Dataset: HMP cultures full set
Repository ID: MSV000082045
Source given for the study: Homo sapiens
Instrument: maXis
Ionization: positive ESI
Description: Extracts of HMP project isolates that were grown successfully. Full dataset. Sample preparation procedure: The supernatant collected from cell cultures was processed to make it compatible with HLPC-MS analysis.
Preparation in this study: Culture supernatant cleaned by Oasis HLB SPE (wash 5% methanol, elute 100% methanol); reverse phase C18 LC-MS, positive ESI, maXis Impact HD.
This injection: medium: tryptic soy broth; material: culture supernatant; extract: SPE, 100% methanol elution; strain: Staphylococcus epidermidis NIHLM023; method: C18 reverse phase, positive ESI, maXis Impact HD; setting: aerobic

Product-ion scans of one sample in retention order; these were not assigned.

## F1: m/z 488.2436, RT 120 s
84.0350, 162
86.0874, 547
120.0749, 747
129.0947, 277
130.0411, 146
147.0675, 450
197.1218, 144
201.1191, 311
203.0961, 146
217.1294, 439
225.1204, 144
226.1139, 139
229.1126, 257
229.1475, 193
243.1262, 326
244.1246, 999
245.0735, 164
245.1254, 904
261.1310, 157
341.1747, 455
467.1606, 149
488.2411, 717

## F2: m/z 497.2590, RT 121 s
127.0776, 82
133.0525, 28
155.0740, 162
213.0803, 34
230.1057, 999
231.1075, 97
240.1615, 47
268.1587, 50
343.1883, 30
497.2611, 121

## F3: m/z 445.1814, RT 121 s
84.0345, 201
84.0708, 107
86.0864, 135
101.0617, 97
102.0456, 781
130.0424, 628
142.0786, 197
147.0688, 999
170.0730, 126
173.1197, 140
185.1589, 73
199.0976, 76
201.1141, 76
213.1170, 92
213.1563, 86
229.1095, 279
229.1507, 105
241.0711, 89
245.1046, 613
246.1126, 136
258.1009, 341
299.1134, 78

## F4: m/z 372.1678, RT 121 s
84.0355, 312
84.0716, 67
86.0867, 642
88.0296, 124
102.0463, 306
130.0414, 318
130.0753, 63
132.0929, 71
133.0609, 61
136.0661, 191
137.0775, 61
141.0668, 61
147.0774, 61
148.0245, 51
148.0524, 999
149.0539, 66
156.0789, 55
197.1203, 639
198.1320, 80
213.0753, 54
225.1150, 85
333.1758, 52

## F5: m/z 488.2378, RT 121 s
84.0335, 171
86.0851, 265
98.0520, 186
102.0444, 144
120.0715, 552
128.0607, 121
129.0911, 121
130.0430, 200
147.0676, 348
197.1177, 119
201.1177, 173
203.0959, 121
217.1242, 476
244.1223, 999
245.1201, 705
246.1230, 215
261.1378, 135
274.1308, 162
341.1712, 649
342.1739, 323
467.1659, 177
488.2390, 498

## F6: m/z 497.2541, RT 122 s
127.0769, 116
155.0723, 141
213.0760, 25
230.1031, 999
231.1061, 78
240.1605, 39
268.1560, 60
343.1832, 21
497.2527, 102

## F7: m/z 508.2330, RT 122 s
83.0495, 22
86.0858, 88
93.0345, 20
110.0614, 350
111.0646, 28
138.0551, 15
156.0677, 25
169.0495, 16
181.0973, 14
209.0960, 17
227.1044, 106
228.1049, 16
245.1362, 16
279.1198, 19
314.1593, 21
340.1846, 15
391.1960, 65
419.1910, 100
420.1910, 22
437.1964, 18
490.2237, 32
508.2335, 999

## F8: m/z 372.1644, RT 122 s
84.0334, 390
84.0701, 70
86.0864, 572
87.0893, 90
102.0451, 411
113.0595, 80
116.0635, 84
130.0379, 103
136.0678, 239
147.0674, 82
148.0497, 999
149.0566, 87
184.1242, 62
197.1173, 919
198.1183, 79
198.1431, 72
225.1143, 231
239.1366, 75
246.1728, 61
261.1277, 75
296.1514, 75
320.1545, 59

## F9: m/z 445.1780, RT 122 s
84.0340, 498
86.0855, 260
102.0437, 790
130.0398, 587
142.0781, 169
147.0672, 999
148.0740, 105
173.1190, 100
185.1507, 92
201.1133, 399
219.1262, 352
229.1064, 464
229.1395, 88
240.0910, 110
241.0727, 165
245.1029, 275
258.0982, 292
276.1070, 90
299.1142, 192
316.1386, 107
348.1603, 122
429.2173, 115

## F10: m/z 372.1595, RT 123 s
84.0317, 298
86.0849, 322
102.0445, 388
129.0520, 42
129.0956, 52
130.0387, 187
136.0647, 122
148.0492, 999
149.0513, 47
169.1180, 44
197.1158, 607
197.1418, 41
198.1204, 100
201.1109, 33
207.0962, 34
225.1107, 203
226.1165, 36
227.0981, 39
233.1160, 61
261.1297, 78
312.1318, 33
320.1552, 69

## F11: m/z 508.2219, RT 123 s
83.0479, 9
86.0838, 35
93.0327, 8
110.0588, 230
111.0611, 14
138.0535, 6
156.0643, 7
166.0488, 7
181.0946, 8
209.0878, 15
227.0984, 151
228.1026, 15
245.1268, 6
340.1792, 8
391.1856, 70
392.1890, 13
419.1792, 112
420.1823, 24
437.1871, 15
462.2167, 7
490.2120, 24
508.2219, 999

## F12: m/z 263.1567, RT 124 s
84.0716, 46
86.0842, 941
98.0506, 92
101.0926, 58
116.0587, 999
116.0887, 52
117.0583, 92
120.0676, 851
129.0920, 137
130.0742, 82
134.0789, 49
147.0987, 175
156.0694, 44
157.1202, 761
158.1261, 133
159.0428, 45
171.1022, 141
185.1126, 89
226.1449, 97
244.1500, 891
245.1514, 202
251.0589, 131

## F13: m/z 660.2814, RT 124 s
86.0833, 104
129.0530, 50
129.0900, 69
130.0361, 93
133.0482, 124
147.0636, 51
157.0863, 90
241.0655, 80
244.0781, 180
244.1133, 54
258.0941, 76
259.0753, 66
276.1017, 89
278.1088, 78
306.1013, 79
391.1217, 190
513.2372, 83
547.2041, 52
643.2681, 64
657.2880, 216
658.2941, 63
660.2809, 999

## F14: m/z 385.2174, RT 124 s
86.0820, 107
98.0451, 30
102.0389, 24
110.0580, 24
156.0614, 23
169.1182, 164
170.1197, 25
183.1340, 187
186.1066, 21
189.1080, 131
197.1124, 354
198.1133, 40
211.1262, 132
286.1545, 999
287.1576, 155
310.1888, 79
311.1930, 27
385.2166, 568

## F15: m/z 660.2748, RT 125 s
86.0821, 176
129.0879, 100
130.0349, 81
133.0473, 208
147.0618, 70
157.0806, 88
241.0622, 80
244.0739, 155
244.1109, 104
249.0802, 72
259.0727, 62
276.0975, 110
278.1020, 104
288.1708, 158
306.0948, 158
374.0912, 78
391.1199, 165
419.1763, 63
490.1777, 74
513.2278, 94
657.2810, 220
660.2741, 999

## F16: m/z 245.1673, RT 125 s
84.0678, 60
86.0826, 999
91.0406, 40
106.0598, 37
110.0572, 33
120.0705, 72
129.0924, 48
130.0331, 58
148.0926, 33
154.0563, 33
158.0827, 87
159.0761, 39
160.0438, 45
170.0491, 33
172.9959, 39
198.1216, 36
204.0095, 42
217.1118, 111
226.1419, 33
230.0083, 33
231.1062, 43
245.1659, 148

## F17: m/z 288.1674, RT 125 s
86.0821, 999
87.0849, 41
118.0711, 80
129.0868, 90
143.1019, 41
157.0796, 29
171.0955, 222
172.0980, 20
175.0900, 265
176.0938, 21
288.1669, 82

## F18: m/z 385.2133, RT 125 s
86.0814, 155
98.0449, 27
169.1165, 182
183.1310, 182
186.1067, 22
189.1048, 102
197.1101, 346
198.1119, 25
211.1251, 105
286.1519, 999
287.1544, 108
310.1856, 98
385.2129, 624

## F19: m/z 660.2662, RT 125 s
86.0813, 142
133.0443, 180
147.0609, 95
171.0931, 71
221.0828, 83
227.0807, 61
241.0609, 80
244.0713, 171
244.1095, 115
249.0768, 85
259.0720, 68
276.0956, 122
278.1003, 122
288.1685, 185
306.0963, 126
374.0902, 67
391.1122, 168
419.1687, 120
490.1708, 98
513.2296, 132
657.2731, 243
660.2656, 999

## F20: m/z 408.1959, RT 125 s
84.0308, 27
84.0674, 53
86.0829, 51
102.0403, 41
116.0544, 86
129.0872, 232
130.0886, 20
171.1323, 56
199.1251, 46
201.1044, 156
213.0662, 34
213.1039, 999
214.1081, 71
217.1000, 91
229.0986, 91
231.0749, 28
242.1696, 35
259.0693, 24
296.1663, 21
345.1917, 20
371.1931, 29
372.1464, 24

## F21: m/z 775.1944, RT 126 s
153.0503, 127
171.0589, 178
185.0748, 76
233.0754, 73
238.0617, 108
254.0908, 203
256.0692, 174
261.0643, 89
282.0820, 151
330.0833, 137
417.1623, 92
431.1265, 138
515.1302, 89
640.1230, 73
658.1195, 265
659.1265, 82
659.1684, 72
659.2170, 96
677.2291, 321
678.2237, 95
679.2297, 67
775.1938, 999

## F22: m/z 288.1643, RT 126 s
86.0810, 999
87.0842, 51
118.0699, 80
129.0852, 60
143.1000, 49
157.0782, 20
171.0937, 270
172.0964, 25
175.0883, 283
288.1648, 107

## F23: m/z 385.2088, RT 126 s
86.0815, 106
98.0426, 30
169.1146, 193
183.1296, 168
184.1320, 21
189.1037, 104
197.1083, 358
198.1084, 25
211.1215, 174
212.1267, 20
286.1491, 999
287.1511, 110
288.1548, 23
310.1804, 87
385.2085, 735

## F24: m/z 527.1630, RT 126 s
84.0277, 194
86.0814, 286
102.0381, 209
126.0385, 207
138.0372, 136
168.0455, 138
183.0932, 361
201.1018, 999
203.0816, 539
229.0954, 395
266.1261, 185
288.1627, 328
298.1101, 142
299.0751, 271
312.1266, 235
330.1349, 218
396.0786, 142
411.1863, 125
428.1003, 228
429.1949, 916
430.1964, 200
527.1625, 639

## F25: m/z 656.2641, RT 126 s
86.0814, 133
116.0534, 60
133.0428, 99
147.0574, 74
157.0795, 257
171.0891, 46
185.0717, 200
195.0957, 69
199.0865, 120
227.0783, 73
230.0887, 51
244.0713, 78
259.0679, 55
288.1641, 105
324.1192, 51
391.1064, 69
411.1413, 74
472.2003, 83
473.2027, 61
490.1664, 44
524.2219, 174
656.2614, 999

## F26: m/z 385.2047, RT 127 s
86.0802, 72
98.0418, 36
169.1137, 162
170.1154, 25
183.1266, 192
189.1009, 118
197.1051, 357
211.1191, 123
229.1295, 43
286.1450, 999
287.1472, 95
310.1805, 109
385.2050, 564

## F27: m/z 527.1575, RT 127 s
84.0273, 253
86.0801, 796
102.0384, 184
126.0377, 351
129.0836, 340
168.0437, 202
175.0871, 228
183.0892, 277
201.1002, 815
203.0797, 999
229.0920, 314
266.1210, 209
288.1600, 981
298.1074, 237
299.0695, 426
312.1226, 245
330.1333, 294
332.1115, 241
333.1139, 194
396.0800, 195
429.1909, 699
527.1582, 558

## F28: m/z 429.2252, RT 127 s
84.0284, 124
86.0800, 999
98.0451, 100
102.0361, 141
110.0512, 98
130.0321, 105
147.0582, 218
155.0992, 137
169.1127, 324
181.0722, 92
183.0888, 115
183.1276, 321
197.1056, 436
203.0405, 98
211.1184, 222
215.1154, 126
233.1274, 96
244.1011, 574
310.1792, 188
312.1178, 88
330.1677, 634
429.2272, 924

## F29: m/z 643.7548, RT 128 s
84.0632, 60
86.0797, 154
116.0530, 84
129.0825, 96
148.0374, 75
157.0768, 48
215.1119, 79
235.0625, 77
239.1211, 55
240.1028, 60
242.1182, 83
244.1002, 77
328.1866, 44
332.1056, 378
405.6783, 69
449.1875, 55
449.6918, 60
513.7020, 54
522.7047, 999
523.2059, 587
523.7034, 159
524.2040, 71

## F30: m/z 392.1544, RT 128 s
84.0282, 152
84.0644, 999
86.0799, 632
102.0362, 183
110.0527, 129
120.0446, 90
120.0632, 442
129.0829, 593
130.0292, 103
173.0718, 232
191.0548, 82
197.1012, 127
199.0833, 245
203.0736, 108
217.0935, 558
218.0957, 78
244.0676, 90
244.0973, 116
245.0842, 885
372.1345, 107
386.1503, 79
390.1459, 81
